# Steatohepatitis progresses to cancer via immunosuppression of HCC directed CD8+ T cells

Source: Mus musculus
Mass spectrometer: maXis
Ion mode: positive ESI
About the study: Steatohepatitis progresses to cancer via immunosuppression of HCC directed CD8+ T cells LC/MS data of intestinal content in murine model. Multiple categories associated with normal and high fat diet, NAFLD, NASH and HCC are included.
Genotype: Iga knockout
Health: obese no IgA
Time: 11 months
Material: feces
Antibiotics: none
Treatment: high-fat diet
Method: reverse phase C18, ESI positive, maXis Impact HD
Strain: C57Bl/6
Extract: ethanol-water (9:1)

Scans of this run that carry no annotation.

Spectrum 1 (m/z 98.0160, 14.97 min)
87.0036	100
96.0092	30
77.9977	17
90.9458	6
86.0064	5

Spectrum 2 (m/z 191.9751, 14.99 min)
164.9841	100
132.9594	32
131.0015	25
148.9903	25
90.9025	24
98.9738	15
116.9693	15
100.9916	15
164.9546	15
90.9467	14
176.1022	14
100.9688	12
155.9792	12
110.9805	12
173.9686	11
149.9930	11
167.9734	11
190.0965	11
118.9790	11
160.9119	11
174.9759	10
146.9731	10

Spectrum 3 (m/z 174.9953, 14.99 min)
150.9689	100
90.9476	89
149.9624	71
132.9590	70
131.0013	50
100.9446	45
149.0122	43
131.9749	40
113.9642	39
90.9039	39
122.9695	36
155.9749	35
158.9682	35
92.9008	31
128.9512	28
84.9597	27
117.9352	26
108.9624	22
112.9892	21
112.9767	20
142.9536	19
104.0074	19

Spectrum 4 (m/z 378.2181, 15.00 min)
355.1971	100
337.1828	64
335.1653	59
336.1799	26
153.0031	20
146.9923	16
331.2069	15
131.9319	13
102.9300	12
162.9956	12
354.1966	12
304.3514	12
310.3332	12
339.1939	12
359.8409	12
330.9171	12
335.2085	12
375.2148	12
128.8961	11
176.0294	11
354.1746	11
356.1961	11

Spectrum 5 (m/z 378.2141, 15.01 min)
355.1871	100
335.1632	61
337.1775	58
356.1930	25
313.2030	20
110.9712	19
174.9876	18
147.9938	17
238.0677	16
227.0479	15
320.3554	15
336.1672	15
293.1518	14
142.9831	14
295.1375	13
236.8398	12
132.9552	12
154.0471	11
257.0841	11
167.0084	11
226.1380	11
374.9963	10
